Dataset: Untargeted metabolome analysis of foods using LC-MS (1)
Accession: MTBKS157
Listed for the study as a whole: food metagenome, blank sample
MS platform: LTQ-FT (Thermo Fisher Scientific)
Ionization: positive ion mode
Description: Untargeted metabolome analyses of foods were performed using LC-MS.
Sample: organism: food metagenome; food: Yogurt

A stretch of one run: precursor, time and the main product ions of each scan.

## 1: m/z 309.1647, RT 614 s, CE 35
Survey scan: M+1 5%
225.107 21
273.214 34
291.144 100

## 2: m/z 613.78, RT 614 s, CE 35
357.003 45
553.251 17
585.417 100
595.158 26

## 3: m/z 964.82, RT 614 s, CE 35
537.026 20
701.627 100
853.644 58

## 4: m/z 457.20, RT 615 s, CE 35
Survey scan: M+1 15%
192.956 3
211.181 13
223.087 4
241.146 2
259.175 4
295.205 2
403.215 11
421.287 72
439.301 100

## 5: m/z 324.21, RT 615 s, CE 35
212.105 3
268.160 100

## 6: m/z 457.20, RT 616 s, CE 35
193.116 2
211.103 8
259.197 2
403.205 8
421.211 63
422.237 4
433.798 4
439.296 100

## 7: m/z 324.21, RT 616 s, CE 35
212.116 3
268.141 100

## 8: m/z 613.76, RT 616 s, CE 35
429.965 59
433.008 72
454.725 24
504.758 100
564.103 38
567.952 34
591.225 57
595.108 23
604.568 75

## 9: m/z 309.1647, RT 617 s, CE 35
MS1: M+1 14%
148.052 2
225.202 4
226.190 18
269.036 3
273.036 3
274.221 41
288.913 2
291.341 16
292.217 100
304.233 3

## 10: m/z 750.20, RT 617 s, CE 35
430.272 21
478.791 50
564.671 100
650.320 33
681.592 15

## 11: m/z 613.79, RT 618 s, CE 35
291.241 55
356.201 21
466.323 45
582.272 11
587.674 15
599.887 16
602.169 100

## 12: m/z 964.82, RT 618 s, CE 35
366.303 27
479.440 11
524.018 14
553.529 18
911.656 100

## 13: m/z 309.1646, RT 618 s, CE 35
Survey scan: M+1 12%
225.169 9
226.199 21
273.142 10
274.141 35
291.180 35
292.220 100
298.287 2

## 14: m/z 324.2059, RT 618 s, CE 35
212.129 2
268.150 100

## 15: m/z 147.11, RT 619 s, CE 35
129.153 16
130.015 100

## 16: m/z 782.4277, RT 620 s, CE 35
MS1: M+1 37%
226.054 4
284.228 12
328.281 6
345.220 11
381.397 2
491.544 2
509.526 55
517.392 2
562.515 7
574.647 3
580.555 21
608.419 4
618.404 87
654.249 56
746.636 6
750.517 8
764.536 100
773.978 15

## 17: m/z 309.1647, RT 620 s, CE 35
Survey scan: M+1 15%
224.959 3
226.081 22
256.174 2
273.098 8
274.228 37
291.339 23
292.276 100
303.981 3

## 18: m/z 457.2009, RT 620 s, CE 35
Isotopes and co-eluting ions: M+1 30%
211.163 6
241.151 2
259.086 3
403.289 9
421.192 45
422.401 6
439.247 100

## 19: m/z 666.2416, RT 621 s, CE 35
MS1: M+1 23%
306.057 6
324.268 2
402.179 14
420.254 3
432.207 23
450.196 10
468.287 47
486.125 4
564.103 3
570.246 5
612.237 28
630.371 100
648.243 100

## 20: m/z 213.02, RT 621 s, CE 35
92.913 18
96.853 7
110.090 2
134.994 11
155.068 7
157.154 20
168.809 4
171.815 48
176.976 7
184.892 12
195.047 100
196.040 17
204.060 49

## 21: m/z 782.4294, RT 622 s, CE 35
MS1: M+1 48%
231.137 3
266.298 7
283.985 5
297.306 5
332.216 5
345.304 12
363.314 7
393.151 5
452.324 4
491.334 13
499.306 3
509.474 35
562.445 14
580.467 9
618.481 100
637.347 2
654.351 40
674.564 3
747.567 3
764.490 88

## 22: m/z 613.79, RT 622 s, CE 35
241.100 42
268.977 9
399.458 16
523.353 88
531.576 93
532.402 43
564.402 17
566.875 28
568.153 39
568.755 45
585.886 47
591.251 100
593.413 17

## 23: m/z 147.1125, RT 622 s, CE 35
129.209 15
130.013 100

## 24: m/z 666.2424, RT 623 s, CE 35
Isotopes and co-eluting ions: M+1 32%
258.238 2
306.107 9
402.268 9
432.250 15
439.386 4
450.389 12
468.333 50
486.248 8
612.328 37
630.300 100
648.346 79

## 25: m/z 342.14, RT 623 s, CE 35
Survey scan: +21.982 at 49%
126.029 4
162.004 15
162.841 3
179.963 7
262.246 2
288.770 5
306.195 11
324.210 100
328.743 2

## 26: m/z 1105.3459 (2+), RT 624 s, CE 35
1056.539 7
1735.954 8
1764.551 9
1765.437 10
1849.047 19
1895.581 7
1900.114 22
1905.395 17
1907.791 27
1918.069 48
1920.259 14
1925.302 62
1931.924 10
1934.512 10
1936.872 31
1939.194 9
1943.974 62
1952.824 13
1954.440 51
1956.087 27
1961.309 8
1961.930 16
1965.662 35
1968.634 23
1971.704 9
1973.312 56
1973.970 8
1975.814 44
1978.004 28
1982.703 10
1984.598 8
1986.317 25
1988.354 12
1990.121 65
1991.215 100
1999.008 19

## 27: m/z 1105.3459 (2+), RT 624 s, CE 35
1871.959 18
1902.533 7
1914.878 9
1917.295 13
1919.069 17
1924.920 58
1928.633 50
1932.249 7
1933.430 6
1938.587 7
1940.100 25
1941.803 7
1942.485 13
1945.581 11
1953.074 82
1954.950 8
1960.074 21
1965.262 79
1966.707 13
1967.968 7
1969.562 15
1971.270 17
1973.813 28
1976.308 32
1977.192 41
1980.197 34
1981.270 9
1982.223 13
1983.207 23
1983.898 65
1984.816 27
1987.233 7
1994.820 16
1996.567 50
1997.671 7
1998.864 100

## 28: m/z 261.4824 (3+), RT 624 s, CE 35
127.019 4
146.943 2
175.092 15
202.951 17
239.627 6
245.478 10
255.560 56
281.841 59
290.836 100
327.794 2
347.399 32
356.373 52

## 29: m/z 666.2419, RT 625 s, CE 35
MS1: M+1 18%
251.967 2
270.047 2
306.190 8
324.212 6
402.231 13
420.235 8
432.322 13
450.223 14
468.316 54
486.451 5
594.393 3
612.302 19
630.377 100
648.302 83

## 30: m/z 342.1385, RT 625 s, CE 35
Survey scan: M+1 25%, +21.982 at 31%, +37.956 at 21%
125.969 2
161.985 19
162.924 3
180.100 10
288.333 3
306.043 6
324.112 100
325.138 2

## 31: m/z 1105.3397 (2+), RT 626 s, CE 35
710.773 3
1751.244 6
1768.838 13
1808.599 19
1852.328 7
1864.921 3
1887.870 15
1896.379 4
1897.144 3
1909.704 5
1922.745 6
1925.593 6
1926.676 14
1930.158 4
1935.784 10
1939.310 14
1942.979 8
1948.917 5
1955.341 9
1957.612 4
1959.450 5
1961.826 6
1966.424 100
1967.409 6
1968.526 9
1971.531 3
1973.679 18
1974.332 4
1975.489 6
1980.808 18
1982.334 13
1984.778 4
1989.309 32
1991.104 3
1994.485 22
1997.197 5

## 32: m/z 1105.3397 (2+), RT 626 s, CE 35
1024.109 4
1810.636 18
1812.990 8
1839.836 4
1864.849 4
1865.673 4
1887.065 59
1888.324 32
1895.213 4
1896.095 97
1912.705 6
1920.978 100
1926.673 4
1927.537 5
1930.071 4
1936.215 19
1942.930 31
1944.388 21
1947.536 7
1954.301 10
1955.026 4
1957.664 5
1964.194 10
1971.541 7
1975.911 19
1977.161 4
1981.341 46
1985.048 17
1987.623 43
1988.644 34
1989.456 45
1995.360 68
1996.940 17
1997.992 14
1998.642 7
1999.624 35

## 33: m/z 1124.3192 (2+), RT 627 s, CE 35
871.706 8
1335.878 9
1796.755 46
1887.287 7
1892.038 5
1898.066 28
1906.068 10
1907.889 9
1915.742 12
1922.094 6
1927.884 17
1929.300 9
1931.990 8
1933.012 7
1937.559 15
1938.734 10
1940.115 40
1943.183 6
1948.343 9
1954.041 6
1954.645 5
1956.173 100
1957.039 36
1964.421 9
1968.855 13
1972.820 13
1976.113 9
1977.421 9
1979.823 26
1982.164 5
1983.178 26
1990.603 9
1994.756 73
1996.140 12
1997.333 30
1998.938 55

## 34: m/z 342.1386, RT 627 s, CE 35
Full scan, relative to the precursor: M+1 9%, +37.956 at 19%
162.001 14
162.988 3
179.973 11
306.132 5
324.125 100

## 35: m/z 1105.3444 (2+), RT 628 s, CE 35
1056.167 4
1794.969 12
1833.352 14
1840.735 5
1885.307 7
1894.629 28
1898.339 4
1902.113 4
1913.801 6
1926.458 4
1929.615 100
1931.284 8
1936.278 4
1938.528 8
1940.463 10
1944.991 9
1952.586 6
1954.404 8
1955.575 8
1958.859 6
1959.957 13
1965.133 30
1970.885 5
1974.212 4
1976.188 7
1979.231 20
1980.609 5
1983.224 5
1985.052 4
1987.974 12
1990.276 9
1992.681 9
1994.096 73
1995.172 55
1996.697 6
1999.149 6

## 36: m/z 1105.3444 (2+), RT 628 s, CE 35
1049.455 4
1751.032 37
1842.423 7
1855.091 4
1872.909 8
1877.802 3
1901.071 21
1907.202 4
1907.942 8
1911.634 12
1931.507 3
1935.474 6
1937.885 7
1942.661 20
1945.028 10
1947.054 5
1947.729 8
1948.900 4
1951.665 27
1953.449 82
1954.813 36
1955.788 100
1961.374 11
1962.248 6
1963.302 5
1963.977 8
1969.827 8
1970.544 10
1972.233 17
1975.114 8
1976.548 6
1977.250 15
1987.503 9
1992.083 13
1996.851 24
1999.508 8

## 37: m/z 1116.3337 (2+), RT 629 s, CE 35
934.497 26
1767.291 12
1791.121 13
1836.938 6
1865.201 11
1886.937 21
1889.152 6
1897.851 12
1900.578 6
1911.006 10
1913.839 34
1914.695 26
1932.902 7
1935.861 22
1937.109 6
1939.995 6
1942.150 15
1945.633 100
1948.769 15
1955.795 30
1960.252 19
1962.136 6
1967.459 31
1972.743 11
1974.089 7
1976.956 18
1978.855 7
1984.057 22
1984.774 22
1986.822 23
1988.231 59
1989.364 6
1990.172 6
1990.924 20
1996.682 11
1998.193 63

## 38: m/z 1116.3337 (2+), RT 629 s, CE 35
1066.652 3
1623.811 3
1824.945 4
1878.678 5
1894.436 5
1936.456 7
1950.420 5
1951.080 6
1954.672 6
1966.725 3
1972.604 3
1974.494 37
1977.591 3
1979.877 3
1987.105 100
1989.912 7
1991.626 7
1994.087 4
1995.624 6
1997.565 5

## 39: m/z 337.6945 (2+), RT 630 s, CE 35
128.970 7
133.002 2
169.134 2
186.113 9
191.064 2
240.105 2
269.061 3
291.125 3
297.204 4
306.210 4
309.619 2
311.852 3
315.316 2
319.397 2
320.359 25
329.302 100
360.470 3
454.321 3
471.344 5
472.379 5
489.340 59
490.411 8
524.264 6
525.405 3
542.448 13
543.393 2

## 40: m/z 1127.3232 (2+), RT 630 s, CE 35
495.082 4
819.404 3
1069.447 2
1078.494 4
1804.322 4
1910.135 3
1918.939 10
1942.619 13
1945.742 3
1954.159 53
1959.757 15
1961.078 27
1965.446 4
1966.209 3
1976.113 3
1977.356 16
1981.001 5
1982.565 4
1983.855 23
1986.674 5
1992.461 2
1994.799 10
1995.644 7
1996.557 6
1997.344 100
1999.249 3
